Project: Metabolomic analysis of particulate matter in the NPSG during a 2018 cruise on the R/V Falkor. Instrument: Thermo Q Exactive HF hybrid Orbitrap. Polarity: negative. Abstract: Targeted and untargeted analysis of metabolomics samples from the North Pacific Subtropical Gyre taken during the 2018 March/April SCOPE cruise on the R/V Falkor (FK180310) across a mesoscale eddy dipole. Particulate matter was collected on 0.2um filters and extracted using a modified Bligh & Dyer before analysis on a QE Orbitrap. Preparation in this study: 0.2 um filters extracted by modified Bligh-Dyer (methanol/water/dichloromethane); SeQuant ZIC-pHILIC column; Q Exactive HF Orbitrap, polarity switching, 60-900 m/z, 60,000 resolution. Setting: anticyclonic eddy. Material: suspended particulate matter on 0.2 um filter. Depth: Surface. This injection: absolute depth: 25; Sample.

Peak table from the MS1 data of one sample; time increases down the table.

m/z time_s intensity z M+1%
122.060 251 8.2e4 - -
134.035 252 3.4e5 - -
111.055 252 1.9e5 - -
96.008 252 1.6e5 - -
331.140 252 1.5e5 - -
235.082 252 1.2e5 - -
95.024 252 1.2e5 - -
293.161 252 1.1e5 - -
205.160 252 9.7e4 - -
215.165 252 9.2e4 - -
61.027 253 2.6e5 - -
184.967 253 1.5e5 - -
189.113 253 1.2e5 - -
329.161 254 2.1e5 - -
60.975 254 2.0e5 - -
222.915 254 9.2e4 - -
60.869 255 5.4e5 - -
130.040 255 3.1e5 - -
131.035 255 2.9e5 - -
171.066 255 2.8e5 - -
186.078 255 1.9e5 - -
128.034 255 1.5e5 - -
151.039 255 1.2e5 - -
61.027 256 3.5e5 - -
199.097 256 2.2e5 - -
164.071 256 1.7e5 - -
433.244 256 1.0e5 - -
183.066 256 8.6e4 - -
243.087 257 1.6e5 - -
311.169 257 1.6e5 - -
61.005 257 1.3e5 - -
205.108 257 1.1e5 - -
142.962 257 8.4e4 - -
299.150 258 1.7e5 - -
373.187 258 1.4e5 - -
120.056 259 3.9e5 - -
148.051 259 3.6e5 - -
150.066 259 3.1e5 - -
163.062 259 2.9e5 - -
138.066 259 2.8e5 - -
68.013 259 2.7e5 - -
107.043 259 2.7e5 - -
65.997 259 2.6e5 - -
136.051 259 2.6e5 - -
198.078 259 2.0e5 - -
122.035 259 1.9e5 - -
301.129 259 1.5e5 - -
359.171 259 1.1e5 - -
259.082 259 9.1e4 - -
87.008 260 5.4e5 - -
261.135 260 1.0e5 - -
165.018 260 1.3e5 - -
389.182 260 1.1e5 - -
185.045 260 9.4e4 - -
331.177 261 2.0e5 - -
285.135 261 1.3e5 - -
123.044 261 1.1e5 - -
60.869 262 6.3e5 - -
194.905 262 1.3e5 - -
61.036 263 2.7e5 - -
293.124 263 1.1e5 - -
112.984 263 1.0e5 - -
247.082 264 1.2e5 - -
331.140 264 1.1e5 - -
261.098 265 1.2e5 - -
125.060 265 1.1e5 - -
313.129 265 1.0e5 - -
102.055 265 7.8e4 - -
60.974 267 2.0e5 - -
60.016 267 1.5e5 - -
74.024 268 1.4e5 - -
161.045 268 1.2e5 - -
319.140 268 1.1e5 - -
124.998 269 1.6e5 - -
227.334 270 2.1e5 - -
172.007 270 1.3e5 - -
150.055 270 1.1e5 - -
117.018 270 9.5e4 - -
112.984 270 9.5e4 - -
562.874 271 1.2e5 - -
99.019 271 1.1e5 - -
215.129 271 9.4e4 - -
231.123 271 1.5e5 - -
61.007 271 1.4e5 - -
325.185 271 1.3e5 - -
111.019 272 1.4e5 - -
110.035 272 1.4e5 - -
61.010 273 2.1e5 - -
61.027 274 2.5e5 - -
118.040 275 3.3e5 - -
189.077 275 2.3e5 - -
133.051 275 1.9e5 - -
183.066 275 1.2e5 - -
124.051 275 1.1e5 - -
349.187 276 1.5e5 - -
205.159 276 1.1e5 - -
117.055 277 1.7e5 - -
138.066 277 1.6e5 - -
255.124 277 1.3e5 - -
96.008 277 1.2e5 - -
198.078 277 1.2e5 - -
225.113 277 1.0e5 - -
61.027 278 2.7e5 - -
61.004 279 1.9e5 - -
312.902 279 1.7e5 - -
285.135 279 1.1e5 - -
60.869 280 5.5e5 - -
311.169 280 1.4e5 - -
278.133 280 1.3e5 - -
63.991 281 1.7e5 - -
215.165 281 1.6e5 - -
124.001 281 1.0e5 - -
188.905 282 1.3e5 - -
203.056 282 8.8e4 - -
301.129 282 1.8e5 - -
132.983 282 1.6e5 - -
199.134 282 1.4e5 - -
217.836 282 1.2e5 - -
150.055 283 1.1e5 - -
60.967 284 5.8e5 - -
336.328 284 1.8e5 - -
96.008 284 1.5e5 - -
359.171 284 1.1e5 - -
165.019 285 1.3e5 - -
61.017 286 3.0e5 - -
61.009 286 1.7e5 - -
299.150 286 1.3e5 - -
215.837 287 2.7e5 - -
83.049 287 1.9e5 - -
111.044 287 1.8e5 - -
261.098 287 1.0e5 - -
115.003 287 7.8e4 - -
373.187 288 1.3e5 - -
235.082 288 1.3e5 - -
249.098 288 1.0e5 - -
131.070 288 8.9e4 - -
145.086 288 7.8e4 - -
471.943 289 1.9e5 - -
191.092 289 9.7e4 - -
60.957 290 2.8e5 - -
285.135 290 1.2e5 - -
261.135 290 8.6e4 - -
65.013 292 4.5e5 - -
131.035 292 2.6e5 - -
127.075 292 1.5e5 - -
186.078 292 1.4e5 - -
125.060 293 1.2e5 - -
311.169 293 1.1e5 - -
211.097 293 1.0e5 - -
255.124 293 8.7e4 - -
82.029 294 6.1e5 - -
82.040 294 5.4e5 - -
68.013 294 5.4e5 - -
65.997 294 4.5e5 - -
92.024 294 4.3e5 - -
134.035 294 3.9e5 - -
111.055 294 3.4e5 - -
136.051 294 3.0e5 - -
163.062 294 3.0e5 - -
124.051 294 2.8e5 - -
110.035 294 2.4e5 - -
147.066 294 2.2e5 - -
114.019 294 2.1e5 - -
133.051 294 2.0e5 - -
99.019 294 1.9e5 - -
107.024 294 1.8e5 - -
95.024 294 1.5e5 - -
125.035 294 1.3e5 - -
154.946 294 1.2e5 - -
79.956 294 1.1e5 - -
153.091 294 1.1e5 - -
150.055 294 9.6e4 - -
227.201 295 2.1e5 - -
205.159 295 9.6e4 - -
214.153 296 8.1e4 - -
301.166 297 1.4e5 - -
278.133 297 1.3e5 - -
261.098 297 1.1e5 - -
95.979 298 4.7e5 - -
60.947 298 3.5e5 - -
61.036 298 2.8e5 - -
61.010 298 1.8e5 - -
213.113 298 1.2e5 - -
239.140 298 9.4e4 - -
60.974 299 1.9e5 - -
189.113 299 1.6e5 - -
60.016 299 1.5e5 - -
78.918 299 1.2e5 - -
363.166 300 1.6e5 - -
184.967 300 1.2e5 - -
191.092 300 1.2e5 - -
61.027 301 2.7e5 - -
169.086 301 1.3e5 - -
61.009 302 2.0e5 - -
225.113 302 1.1e5 - -
562.875 302 1.3e5 - -
405.213 302 1.2e5 - -
60.869 303 5.8e5 - -
389.182 303 1.4e5 - -
61.017 304 5.4e5 - -
